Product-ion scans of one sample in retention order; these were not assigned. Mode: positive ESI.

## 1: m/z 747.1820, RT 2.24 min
1) 127.0395,163
2) 135.0445,86
3) 139.0399,332
4) 151.0387,227
5) 163.0391,123
6) 247.0602,367
7) 271.0598,156
8) 275.0552,150
9) 287.0547,295
10) 289.0705,1000
11) 290.0743,179
12) 301.0707,317
13) 305.0653,332
14) 409.0929,281
15) 425.0861,172
16) 427.1021,252
17) 443.0968,134
18) 595.1077,111

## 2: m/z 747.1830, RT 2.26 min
1) 123.0448,302
2) 127.0396,351
3) 139.0398,334
4) 151.0390,191
5) 179.0340,243
6) 263.0550,198
7) 275.0560,500
8) 287.0553,1000
9) 288.0589,152
10) 289.0714,435
11) 299.0554,192
12) 305.0661,708
13) 317.0652,453
14) 409.0930,239
15) 425.0865,626
16) 427.1005,132
17) 443.0973,543
18) 579.1118,219

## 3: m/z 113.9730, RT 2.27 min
1) 62.0229,150
2) 70.9456,93
3) 71.0284,80
4) 71.9585,165
5) 72.9372,1000
6) 74.9365,109
7) 77.0393,280
8) 89.0374,235
9) 90.0448,46
10) 90.9982,62
11) 91.0580,56
12) 98.9957,255
13) 113.9715,227

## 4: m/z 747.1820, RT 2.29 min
1) 123.0444,285
2) 127.0402,393
3) 139.0394,237
4) 179.0354,214
5) 263.0560,274
6) 273.0761,241
7) 275.0554,466
8) 287.0550,1000
9) 288.0577,210
10) 289.0719,174
11) 305.0650,751
12) 317.0650,480
13) 409.0924,232
14) 425.0863,605
15) 426.0876,192
16) 443.0977,623
17) 444.1002,187
18) 579.1142,285

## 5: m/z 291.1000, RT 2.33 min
1) 123.0448,400
2) 124.0506,46
3) 127.0417,32
4) 139.0397,1000
5) 140.0434,92
6) 147.0452,190
7) 151.0398,52
8) 163.0400,37
9) 165.0538,231
10) 203.0723,32
11) 205.0857,36
12) 207.0656,115
13) 229.0480,32
14) 231.0657,134
15) 233.0843,39
16) 249.0755,49
17) 259.0614,49
18) 277.0707,78

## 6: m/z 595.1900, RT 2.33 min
1) 139.0405,188
2) 147.0444,295
3) 361.9739,189
4) 367.9602,199
5) 385.9692,219
6) 409.0928,367
7) 427.1063,287
8) 439.1023,343
9) 457.1138,1000
10) 458.1143,240
11) 475.1213,337
12) 481.1077,203
13) 499.1255,260
14) 511.1178,243
15) 523.1207,179
16) 541.1344,255
17) 559.1428,376
18) 577.1555,243

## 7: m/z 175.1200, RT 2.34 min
1) 91.0552,135
2) 96.9374,132
3) 96.9606,183
4) 103.0557,115
5) 107.0487,125
6) 117.9329,123
7) 119.0877,96
8) 121.0655,303
9) 129.1033,96
10) 131.0477,151
11) 135.0467,397
12) 137.0620,95
13) 147.0418,106
14) 149.0612,1000
15) 151.0384,223
16) 158.0816,435
17) 159.0430,238
18) 161.0565,101

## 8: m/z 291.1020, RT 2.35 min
1) 123.0452,432
2) 124.0487,43
3) 139.0401,1000
4) 140.0434,80
5) 147.0449,174
6) 151.0403,34
7) 161.0597,22
8) 163.0405,27
9) 165.0560,204
10) 166.0587,26
11) 169.0516,26
12) 179.0716,21
13) 207.0657,144
14) 249.0762,26
15) 273.0762,29

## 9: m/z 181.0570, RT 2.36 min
1) 95.9740,59
2) 97.9698,1000
3) 98.9632,92
4) 98.9741,30
5) 99.9722,28
6) 100.9326,65
7) 100.9569,50
8) 113.9636,58
9) 139.9623,24
10) 141.9595,290
11) 142.9630,25
12) 144.0178,30
13) 163.0385,46
14) 165.0183,33
15) 181.0596,175

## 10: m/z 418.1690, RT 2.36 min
1) 139.0399,48
2) 177.0569,45
3) 205.0503,174
4) 206.0542,22
5) 217.0532,25
6) 229.0486,31
7) 250.1083,1000
8) 251.1112,160
9) 262.1087,160
10) 263.1097,22
11) 274.1081,57
12) 327.0878,96
13) 328.0917,25
14) 355.0810,60
15) 400.1389,197
16) 401.1440,52

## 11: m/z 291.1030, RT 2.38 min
1) 123.0454,442
2) 123.0776,22
3) 124.0486,36
4) 139.0405,1000
5) 139.0754,51
6) 140.0434,78
7) 147.0454,154
8) 151.0405,29
9) 161.0607,22
10) 163.0401,23
11) 165.0559,213
12) 166.0592,21
13) 169.0508,26
14) 179.0713,21
15) 207.0662,148
16) 249.0766,27
17) 273.0763,27

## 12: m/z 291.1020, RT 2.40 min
1) 123.0453,433
2) 124.0485,40
3) 139.0403,1000
4) 140.0436,113
5) 147.0452,168
6) 148.0495,20
7) 151.0399,34
8) 161.0593,25
9) 163.0395,33
10) 165.0555,231
11) 166.0596,26
12) 169.0510,28
13) 179.0706,29
14) 207.0665,151
15) 249.0754,33
16) 273.0758,23

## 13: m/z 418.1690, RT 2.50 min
1) 177.0554,30
2) 205.0505,144
3) 250.1082,1000
4) 250.1531,28
5) 251.1113,152
6) 262.1079,116
7) 263.1125,21
8) 274.1079,31
9) 327.0865,62
10) 355.0822,38
11) 400.1389,155
12) 401.1421,36

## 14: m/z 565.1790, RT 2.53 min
1) 325.0713,102
2) 379.0818,228
3) 391.0818,173
4) 409.0924,655
5) 410.0954,167
6) 427.1030,1000
7) 428.1069,252
8) 445.1097,137
9) 457.1135,135
10) 475.1169,151
11) 481.1135,321
12) 493.1131,146
13) 499.1250,328
14) 511.1245,668
15) 512.1274,210
16) 529.1351,505
17) 530.1386,154
18) 547.1453,350

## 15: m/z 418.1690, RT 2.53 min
1) 139.0405,51
2) 177.0560,27
3) 205.0501,144
4) 229.0515,25
5) 250.1088,1000
6) 251.1118,179
7) 262.1089,135
8) 274.1089,30
9) 327.0853,71
10) 355.0811,59
11) 400.1398,151
12) 401.1437,32

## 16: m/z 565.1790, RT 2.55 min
1) 379.0815,259
2) 391.0814,180
3) 397.0924,111
4) 409.0927,690
5) 410.0945,154
6) 427.1032,1000
7) 428.1065,253
8) 445.1092,184
9) 457.1112,190
10) 469.1124,113
11) 481.1142,333
12) 493.1136,199
13) 499.1241,369
14) 511.1242,736
15) 512.1270,222
16) 529.1352,527
17) 530.1383,167
18) 547.1456,336

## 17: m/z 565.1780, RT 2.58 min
1) 379.0816,491
2) 397.0936,696
3) 409.0925,688
4) 415.1027,312
5) 427.1038,854
6) 439.1043,274
7) 445.1121,551
8) 451.1042,387
9) 457.1120,607
10) 469.1135,728
11) 481.1140,596
12) 493.1138,518
13) 499.1245,640
14) 511.1240,947
15) 512.1275,281
16) 529.1345,1000
17) 530.1389,321
18) 547.1459,838

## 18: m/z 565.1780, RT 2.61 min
1) 379.0819,535
2) 397.0923,798
3) 409.0930,692
4) 415.1016,270
5) 421.0925,252
6) 427.1030,611
7) 445.1121,667
8) 451.1043,416
9) 457.1123,731
10) 458.1158,271
11) 469.1130,776
12) 481.1140,612
13) 493.1146,520
14) 499.1233,542
15) 511.1243,792
16) 529.1345,1000
17) 530.1370,300
18) 547.1454,862

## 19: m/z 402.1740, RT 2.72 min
1) 177.0546,34
2) 205.0500,166
3) 206.0538,25
4) 229.0501,27
5) 250.1080,1000
6) 251.1109,142
7) 262.1079,141
8) 274.1076,53
9) 311.0912,42
10) 339.0875,30
11) 384.1450,170
12) 385.1492,38

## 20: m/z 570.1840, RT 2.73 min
1) 139.0388,20
2) 153.0179,23
3) 205.0519,80
4) 238.1065,31
5) 250.1078,1000
6) 251.1119,137
7) 252.1106,22
8) 262.1076,555
9) 263.1107,57
10) 274.1061,21
11) 282.0980,25
12) 355.0857,22
13) 400.1390,178
14) 401.1432,47
15) 418.1483,25
16) 519.0275,20

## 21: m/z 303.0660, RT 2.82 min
1) 139.0399,144
2) 153.0191,371
3) 153.0575,52
4) 161.0244,55
5) 177.0541,53
6) 179.0350,1000
7) 180.0390,120
8) 203.0336,92
9) 257.0450,61
10) 287.0540,232

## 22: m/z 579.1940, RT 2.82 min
1) 127.0407,114
2) 139.0397,96
3) 271.0612,114
4) 275.0555,98
5) 287.0564,218
6) 289.0696,152
7) 291.0809,116
8) 301.0702,92
9) 313.0706,283
10) 337.0721,140
11) 367.0812,191
12) 397.0911,201
13) 409.0906,440
14) 410.0944,107
15) 415.1029,325
16) 433.1120,1000
17) 434.1166,276
18) 435.1151,103

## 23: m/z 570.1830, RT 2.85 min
1) 139.0400,61
2) 217.0500,76
3) 238.1081,177
4) 239.1114,21
5) 250.1073,140
6) 251.1116,22
7) 262.1076,1000
8) 263.1102,163
9) 327.0862,93
10) 355.0818,249
11) 356.0844,57
12) 400.1392,707
13) 401.1417,167
14) 402.1457,30

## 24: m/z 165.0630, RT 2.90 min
1) 83.9317,101
2) 84.9619,169
3) 85.9452,119
4) 94.9653,168
5) 108.9619,116
6) 113.9675,100
7) 119.0484,303
8) 123.0453,302
9) 124.9571,1000
10) 125.0240,299
11) 125.9590,249
12) 125.9710,84
13) 126.9584,287
14) 127.9668,150
15) 142.9677,89
16) 147.0446,771
17) 148.0452,81
18) 151.0388,78

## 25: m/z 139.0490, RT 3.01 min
1) 56.9668,38
2) 60.9863,32
3) 65.0382,112
4) 80.9749,211
5) 93.0335,141
6) 95.0490,136
7) 97.0300,61
8) 97.9690,86
9) 98.9617,638
10) 98.9849,1000
11) 100.9312,41
12) 100.9579,176
13) 102.0135,337
14) 111.0446,215
15) 113.9687,44
16) 115.0554,73
17) 121.0301,289

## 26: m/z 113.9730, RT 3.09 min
1) 58.0675,111
2) 59.0744,95
3) 72.9389,1000
4) 73.0119,58
5) 74.0956,255
6) 74.9849,105
7) 75.0323,82
8) 75.9371,72
9) 77.0401,537
10) 90.9854,52
11) 97.0281,68
12) 101.0446,101

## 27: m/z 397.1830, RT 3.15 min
1) 137.0604,562
2) 213.0915,120
3) 225.0922,91
4) 243.1031,203
5) 273.1126,1000
6) 274.1149,185
7) 308.1039,116
8) 335.1241,87
9) 336.1291,90
10) 337.1424,80
11) 349.1430,165
12) 351.1204,307
13) 353.1379,88
14) 354.1458,511
15) 355.1518,131
16) 361.1457,82
17) 379.1540,323
18) 380.1566,116

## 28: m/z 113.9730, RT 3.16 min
1) 55.9234,164
2) 69.0324,252
3) 72.9388,688
4) 73.0493,75
5) 73.9901,268
6) 75.0108,132
7) 77.0371,1000
8) 80.9294,92
9) 87.0322,132
10) 89.0342,96
11) 89.0405,92
12) 90.0445,348

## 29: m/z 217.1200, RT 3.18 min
1) 83.0499,98
2) 85.0650,26
3) 89.0605,68
4) 101.0601,88
5) 111.0451,487
6) 112.0484,27
7) 127.0768,63
8) 129.0553,40
9) 136.9324,179
10) 155.0711,1000
11) 156.0750,84
12) 173.0812,668
13) 174.0653,27
14) 174.0854,64
15) 177.0914,788
16) 189.0916,77
17) 199.0954,99
18) 201.0933,30

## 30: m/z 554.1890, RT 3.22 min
1) 123.0436,46
2) 217.0512,59
3) 250.1071,146
4) 251.1161,21
5) 262.1078,1000
6) 263.1099,164
7) 264.1117,23
8) 311.0916,46
9) 339.0862,106
10) 384.1436,252
11) 385.1471,69

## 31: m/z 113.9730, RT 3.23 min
1) 58.0631,476
2) 59.0707,120
3) 69.0359,191
4) 72.9376,931
5) 73.9392,400
6) 74.0155,103
7) 77.0393,1000
8) 82.0132,161
9) 84.0475,212
10) 85.0465,296
11) 89.0340,84
12) 89.0447,417
13) 89.9322,135
14) 90.0475,73
15) 91.0553,229
16) 93.0314,114
17) 93.9097,151

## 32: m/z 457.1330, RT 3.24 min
1) 123.0451,1000
2) 124.0485,76
3) 139.0402,596
4) 140.0439,59
5) 151.0397,152
6) 167.0349,510
7) 168.0375,44
8) 273.0756,147
9) 274.0793,24
10) 291.0860,28

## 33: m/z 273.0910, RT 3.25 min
1) 111.0095,43
2) 112.0769,42
3) 123.0452,1000
4) 124.0504,78
5) 139.0388,136
6) 147.0454,356
7) 151.0381,65
8) 152.9034,74
9) 153.0175,244
10) 158.0817,63
11) 163.0408,74
12) 163.0764,87
13) 175.1063,77
14) 175.9215,131
15) 189.0577,95
16) 193.9316,303
17) 255.0661,78
18) 271.0598,58

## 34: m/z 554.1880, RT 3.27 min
1) 205.0499,79
2) 250.1079,1000
3) 251.1110,158
4) 262.1076,143
5) 263.1123,25
6) 384.1457,121
7) 385.1488,29

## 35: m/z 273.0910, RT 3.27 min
1) 107.0505,147
2) 123.0457,872
3) 139.0395,612
4) 147.0463,254
5) 149.0605,178
6) 151.0374,88
7) 152.9055,326
8) 153.0200,525
9) 163.0388,97
10) 163.0767,80
11) 175.1158,81
12) 175.9217,438
13) 191.9373,108
14) 193.9053,126
15) 193.9299,1000
16) 208.9755,88
17) 231.0661,113
18) 255.0662,99

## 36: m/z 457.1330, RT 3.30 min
1) 123.0436,472
2) 124.0486,92
3) 137.0598,72
4) 139.0396,1000
5) 140.0400,87
6) 151.0391,196
7) 153.0208,81
8) 163.0395,42
9) 167.0362,234
10) 195.1019,62
11) 273.0747,119
12) 289.0748,72
13) 355.0859,65
14) 363.0886,54
15) 385.0756,176
16) 386.0788,107
17) 411.1616,60
18) 415.0860,68

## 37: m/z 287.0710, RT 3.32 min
1) 111.0088,40
2) 123.0466,64
3) 139.0400,1000
4) 140.0429,54
5) 147.0455,81
6) 151.0396,79
7) 153.0203,216
8) 163.0399,371
9) 179.0350,45
10) 179.0683,43
11) 203.0043,40
12) 205.0517,197
13) 206.9370,45
14) 208.9526,89
15) 231.0656,57
16) 249.0485,68
17) 269.0816,87
18) 271.0668,44

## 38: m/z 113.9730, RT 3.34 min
1) 57.9437,99
2) 58.0652,177
3) 63.0607,99
4) 65.0423,113
5) 67.9236,116
6) 72.9373,772
7) 74.0576,113
8) 76.9361,118
9) 77.0396,1000
10) 89.0393,104
11) 89.9171,78
12) 91.0532,99

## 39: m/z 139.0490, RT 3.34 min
1) 65.0391,53
2) 79.0196,43
3) 80.9750,180
4) 93.0353,49
5) 96.9625,65
6) 97.0296,39
7) 97.9684,39
8) 98.9624,632
9) 98.9849,1000
10) 99.9605,53
11) 100.9575,231
12) 102.0135,226
13) 111.0444,79
14) 115.0595,40
15) 116.9718,30
16) 120.0209,44
17) 121.0292,184
18) 123.0388,37

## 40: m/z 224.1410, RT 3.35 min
1) 58.0649,37
2) 79.0554,96
3) 93.0706,314
4) 97.9692,131
5) 101.9497,61
6) 119.0508,34
7) 121.0657,295
8) 122.0691,38
9) 141.9351,41
10) 141.9595,83
11) 149.0617,55
12) 163.0769,44
13) 165.0556,1000
14) 166.0590,72
15) 167.0720,163
16) 177.0557,120
17) 182.9629,35
18) 209.0840,40

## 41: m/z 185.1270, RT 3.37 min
1) 68.9964,367
2) 84.9574,264
3) 88.0243,681
4) 98.9716,264
5) 99.9692,744
6) 102.9552,294
7) 104.9929,294
8) 117.0334,262
9) 125.0600,318
10) 128.0610,328
11) 141.0570,346
12) 143.9602,681
13) 145.0266,546
14) 145.1001,454
15) 157.0652,383
16) 159.0592,538
17) 161.0600,682
18) 161.0950,1000

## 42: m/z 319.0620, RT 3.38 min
1) 123.0446,111
2) 147.0455,143
3) 153.0173,21
4) 165.0192,41
5) 165.0550,181
6) 167.0347,1000
7) 168.0368,75
8) 179.0370,23
9) 197.0444,47
10) 209.0428,24

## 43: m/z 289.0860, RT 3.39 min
1) 111.0105,51
2) 123.0488,62
3) 139.0404,1000
4) 140.0431,95
5) 147.0429,44
6) 151.0397,59
7) 163.0410,258
8) 179.0713,98
9) 205.0501,250
10) 206.0537,49
11) 206.9359,27
12) 229.0482,38
13) 232.8670,42
14) 247.0591,60
15) 249.8743,37
16) 250.8839,56
17) 261.0376,23
18) 271.0604,39

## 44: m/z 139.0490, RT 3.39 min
1) 65.0396,76
2) 68.9972,27
3) 70.0137,29
4) 80.9741,206
5) 97.0294,42
6) 97.9684,42
7) 98.9619,602
8) 98.9852,1000
9) 100.9567,198
10) 102.0140,269
11) 108.9594,25
12) 111.0444,117
13) 114.9690,32
14) 115.0526,33
15) 120.0247,25
16) 120.0409,44
17) 121.0295,162
18) 123.0461,31

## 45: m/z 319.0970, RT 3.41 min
1) 123.0473,158
2) 139.0363,36
3) 147.0440,125
4) 153.0188,44
5) 163.0387,28
6) 165.0169,24
7) 165.0557,158
8) 166.0608,42
9) 167.0350,1000
10) 168.0393,155
11) 179.0371,52
12) 197.0449,57
13) 209.0438,32
14) 231.0867,27
15) 281.0495,60
16) 281.0866,28
17) 301.0705,30
18) 319.0956,59

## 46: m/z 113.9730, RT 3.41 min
1) 58.0643,166
2) 58.9218,68
3) 59.0728,89
4) 72.9381,1000
5) 74.0118,536
6) 77.0392,354
7) 81.9990,185
8) 89.0374,107
9) 91.0006,117
10) 96.0431,89

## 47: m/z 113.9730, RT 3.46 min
1) 58.0635,119
2) 59.0724,126
3) 65.0415,215
4) 72.9380,763
5) 73.9909,385
6) 75.0307,341
7) 77.0389,1000
8) 80.9346,281
9) 89.0375,215
10) 93.0006,222
11) 96.0311,355
12) 105.9523,170
13) 108.0446,281

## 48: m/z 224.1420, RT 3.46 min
1) 58.0661,31
2) 79.0550,94
3) 93.0710,260
4) 94.0730,26
5) 97.9692,173
6) 101.9512,75
7) 119.0490,54
8) 121.0647,290
9) 122.0684,32
10) 137.9651,26
11) 141.9614,99
12) 165.0558,1000
13) 166.0607,117
14) 182.9635,29

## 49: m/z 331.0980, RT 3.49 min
1) 139.0389,34
2) 153.0196,72
3) 170.9159,41
4) 229.0421,26
5) 232.8676,193
6) 248.8873,48
7) 249.8731,67
8) 250.8802,1000
9) 250.9149,27
10) 251.8823,33
11) 252.8290,31
12) 257.0448,542
13) 258.0490,94
14) 301.2137,27
15) 313.0361,40
16) 315.0520,57
17) 316.0605,47
18) 317.0677,35

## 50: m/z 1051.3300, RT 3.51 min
1) 85.0286,38
2) 129.0551,34
3) 145.0503,90
4) 147.0454,375
5) 148.0487,37
6) 163.0602,42
7) 165.0553,30
8) 243.0865,28
9) 279.0875,93
10) 291.0876,71
11) 293.1031,29
12) 303.0513,446
13) 304.0546,86
14) 309.0981,1000
15) 310.1009,156
16) 441.1406,166
17) 442.1449,33
18) 455.1559,59

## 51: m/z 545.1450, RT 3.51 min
1) 73.0276,88
2) 147.0453,1000
3) 148.0489,54
4) 303.0516,58
5) 319.0774,269
6) 320.0840,47
7) 325.9891,67
8) 326.9893,58
9) 329.0520,100
10) 347.0652,231
11) 365.0750,79
12) 367.0123,64
13) 394.0994,185
14) 394.1188,48
15) 464.0240,142
16) 465.0314,57
17) 491.1077,388
18) 492.1134,59

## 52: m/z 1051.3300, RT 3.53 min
1) 85.0295,31
2) 97.0313,27
3) 127.0402,45
4) 129.0564,31
5) 145.0501,65
6) 147.0452,328
7) 147.0661,35
8) 163.0625,42
9) 165.0573,41
10) 279.0882,53
11) 291.0846,75
12) 293.1024,33
13) 303.0505,429
14) 304.0532,82
15) 309.0967,1000
16) 310.1006,151
17) 441.1399,138
18) 455.1552,48

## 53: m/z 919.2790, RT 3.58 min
1) 85.0290,91
2) 127.0382,58
3) 129.0560,45
4) 145.0500,214
5) 147.0448,475
6) 147.0687,31
7) 148.0476,50
8) 163.0611,79
9) 165.0562,29
10) 255.0874,30
11) 273.0975,40
12) 291.0878,131
13) 293.1004,46
14) 303.0504,466
15) 304.0551,78
16) 309.0978,1000
17) 310.1006,156
18) 455.1542,71

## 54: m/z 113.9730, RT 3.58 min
1) 59.0721,174
2) 65.0404,90
3) 70.9569,36
4) 72.9370,1000
5) 74.0620,45
6) 74.9439,72
7) 75.0285,93
8) 77.0379,190
9) 79.0493,77
10) 89.0410,70
11) 90.0403,45
12) 91.0544,127
13) 95.0232,52
14) 95.0513,106
15) 98.0408,56

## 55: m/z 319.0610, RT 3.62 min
1) 123.0447,135
2) 139.0370,170
3) 147.0466,277
4) 151.0460,192
5) 151.0715,152
6) 153.0166,344
7) 153.0547,214
8) 163.0757,276
9) 167.0351,1000
10) 181.0818,147
11) 191.0766,248
12) 195.0955,142
13) 197.0365,177
14) 203.0399,200
15) 214.0212,134
16) 222.9945,134
17) 259.0752,753
18) 291.1041,200

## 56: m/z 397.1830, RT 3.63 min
1) 137.0612,386
2) 213.0915,98
3) 225.0958,73
4) 243.1016,216
5) 273.1133,1000
6) 274.1164,151
7) 305.1172,73
8) 308.1076,78
9) 321.1092,77
10) 335.1273,181
11) 349.1082,77
12) 349.1458,164
13) 351.1225,261
14) 354.1437,372
15) 355.1441,93
16) 355.1614,80
17) 356.9649,112
18) 379.1556,266

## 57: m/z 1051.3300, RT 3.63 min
1) 85.0298,68
2) 127.0429,53
3) 145.0496,68
4) 147.0450,663
5) 148.0499,99
6) 279.0836,68
7) 287.0576,262
8) 289.0618,44
9) 291.0911,67
10) 293.0999,57
11) 295.1050,37
12) 303.0474,333
13) 309.0976,1000
14) 310.1026,271
15) 311.1022,66
16) 441.1377,79
17) 441.1601,39
18) 455.1476,78

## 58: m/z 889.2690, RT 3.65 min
1) 71.0477,36
2) 85.0280,71
3) 129.0545,137
4) 137.0670,34
5) 147.0453,657
6) 148.0501,109
7) 225.0747,37
8) 279.0835,106
9) 291.0840,134
10) 293.1045,122
11) 303.0496,649
12) 304.0499,96
13) 304.0622,47
14) 309.0969,1000
15) 310.1014,241
16) 441.1385,112
17) 455.1522,46
18) 587.1962,34

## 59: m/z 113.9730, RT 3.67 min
1) 51.0239,110
2) 59.0758,220
3) 70.0538,277
4) 72.9373,1000
5) 77.0371,686
6) 80.9759,182
7) 91.0521,191
8) 94.9458,129
9) 100.9993,105

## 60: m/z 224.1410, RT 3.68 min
1) 60.0815,49
2) 79.0553,128
3) 93.0696,501
4) 94.0741,38
5) 97.9699,128
6) 99.9696,23
7) 101.9505,71
8) 119.0507,36
9) 121.0656,294
10) 122.0707,28
11) 137.9640,35
12) 138.9735,36
13) 141.9605,73
14) 163.0739,32
15) 165.0559,1000
16) 166.0592,120
17) 167.0714,77
18) 182.9636,32

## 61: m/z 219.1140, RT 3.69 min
1) 118.9207,85
2) 119.0496,104
3) 129.0699,93
4) 131.0863,130
5) 136.9321,437
6) 141.0716,96
7) 157.0677,93
8) 158.0719,51
9) 159.0820,293
10) 169.0654,105
11) 174.0679,290
12) 175.0755,142
13) 178.1225,95
14) 186.0669,97
15) 189.0917,1000
16) 190.0957,142
17) 191.1071,115
18) 201.0918,398

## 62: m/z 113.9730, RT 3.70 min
1) 58.0649,142
2) 71.9420,105
3) 72.9381,787
4) 76.0733,112
5) 76.9317,111
6) 77.0388,1000
7) 79.0513,153
8) 88.0761,115
9) 89.0382,200
10) 91.0573,394
11) 93.9617,187
12) 95.0347,159
13) 103.8865,102

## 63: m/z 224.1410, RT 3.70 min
1) 58.0672,21
2) 79.0543,59
3) 91.0556,35
4) 93.0704,344
5) 97.9681,121
6) 101.9518,62
7) 113.9628,23
8) 119.0503,61
9) 121.0662,299
10) 122.0682,46
11) 138.9782,23
12) 141.9358,39
13) 141.9603,60
14) 165.0551,1000
15) 166.0594,94
16) 182.9609,24

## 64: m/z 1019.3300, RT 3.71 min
1) 85.0287,48
2) 129.0564,65
3) 147.0456,421
4) 147.0674,49
5) 148.0493,34
6) 163.0611,74
7) 239.0918,35
8) 279.0822,60
9) 287.0558,449
10) 288.0594,86
11) 291.0845,79
12) 293.1011,71
13) 293.1270,40
14) 309.0974,1000
15) 310.1002,213
16) 441.1390,101
17) 442.1447,37
18) 455.1520,80

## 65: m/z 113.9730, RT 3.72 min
1) 58.0665,289
2) 59.0743,597
3) 69.0476,166
4) 72.9376,1000
5) 75.0258,218
6) 77.0394,521
7) 91.0469,141
8) 91.0556,234

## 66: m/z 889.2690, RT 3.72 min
1) 71.0497,38
2) 85.0284,74
3) 129.0541,83
4) 147.0453,1000
5) 147.0675,47
6) 148.0495,84
7) 165.0540,53
8) 279.0880,146
9) 291.0847,102
10) 303.0506,917
11) 304.0545,193
12) 309.0978,781
13) 310.1013,148
14) 311.1041,33
15) 441.1457,53
16) 455.1527,63
17) 611.1385,145
18) 612.1424,31

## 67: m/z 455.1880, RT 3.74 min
1) 71.0503,39
2) 121.1010,81
3) 129.0555,38
4) 139.0398,1000
5) 140.0421,62
6) 147.0451,98
7) 151.0389,93
8) 153.0195,105
9) 163.0395,91
10) 205.0493,69
11) 231.1019,55
12) 287.0527,48
13) 287.1259,40
14) 289.0712,890
15) 290.0745,187
16) 291.0753,35
17) 301.0731,55
18) 385.0681,39

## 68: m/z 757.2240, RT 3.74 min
1) 71.0490,35
2) 85.0297,113
3) 129.0556,176
4) 147.0450,1000
5) 147.0677,70
6) 148.0371,32
7) 148.0491,83
8) 153.0205,30
9) 165.0575,48
10) 287.0579,34
11) 291.0870,177
12) 293.0969,55
13) 303.0508,500
14) 304.0533,97
15) 309.0972,980
16) 310.1005,158
17) 317.0985,53
18) 455.1501,67

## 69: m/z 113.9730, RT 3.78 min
1) 50.9075,252
2) 58.0661,158
3) 59.9055,245
4) 72.9379,428
5) 72.9909,164
6) 77.0321,330
7) 77.0395,1000
8) 77.0943,161
9) 81.9941,156
10) 103.9416,135

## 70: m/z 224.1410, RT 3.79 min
1) 58.0661,33
2) 60.0805,26
3) 79.0542,85
4) 93.0707,381
5) 97.9694,199
6) 101.9501,83
7) 113.9676,34
8) 119.0478,44
9) 121.0664,363
10) 122.0654,39
11) 137.9643,37
12) 138.9712,45
13) 141.9604,81
14) 163.0756,22
15) 165.0553,1000
16) 166.0594,159
17) 177.0507,27
18) 182.9661,42

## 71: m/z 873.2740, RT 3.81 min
1) 85.0284,55
2) 129.0562,75
3) 147.0450,841
4) 147.0700,69
5) 148.0475,82
6) 165.0570,51
7) 225.0776,32
8) 243.0836,31
9) 261.0764,57
10) 279.0880,125
11) 287.0560,678
12) 288.0581,105
13) 291.0873,136
14) 293.1018,38
15) 309.0966,1000
16) 310.1005,183
17) 441.1396,78
18) 455.1537,36

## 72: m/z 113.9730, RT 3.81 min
1) 57.9348,206
2) 58.0692,108
3) 59.0750,112
4) 65.0321,121
5) 69.0679,61
6) 72.9377,703
7) 76.9325,67
8) 77.0402,1000
9) 89.0475,85
10) 90.9510,67
11) 91.0616,79
12) 92.9999,85
13) 98.0409,97
14) 108.1363,74

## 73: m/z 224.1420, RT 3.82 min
1) 58.0652,31
2) 60.0810,24
3) 79.0559,48
4) 91.0571,21
5) 93.0709,275
6) 94.0725,23
7) 97.9702,158
8) 101.9523,63
9) 119.0485,33
10) 121.0658,253
11) 138.9715,24
12) 141.9595,79
13) 153.9305,22
14) 165.0554,1000
15) 166.0598,125
16) 182.9611,23

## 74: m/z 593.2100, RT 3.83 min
1) 147.0431,30
2) 285.0764,1000
3) 286.0804,199
4) 287.0808,24
5) 447.1292,771
6) 448.1324,214
7) 449.1354,45

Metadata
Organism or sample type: Camellia sinensis
Sample: material: green tea
Project: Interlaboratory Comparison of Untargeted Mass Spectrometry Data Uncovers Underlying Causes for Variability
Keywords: natural products, green tea, comparison
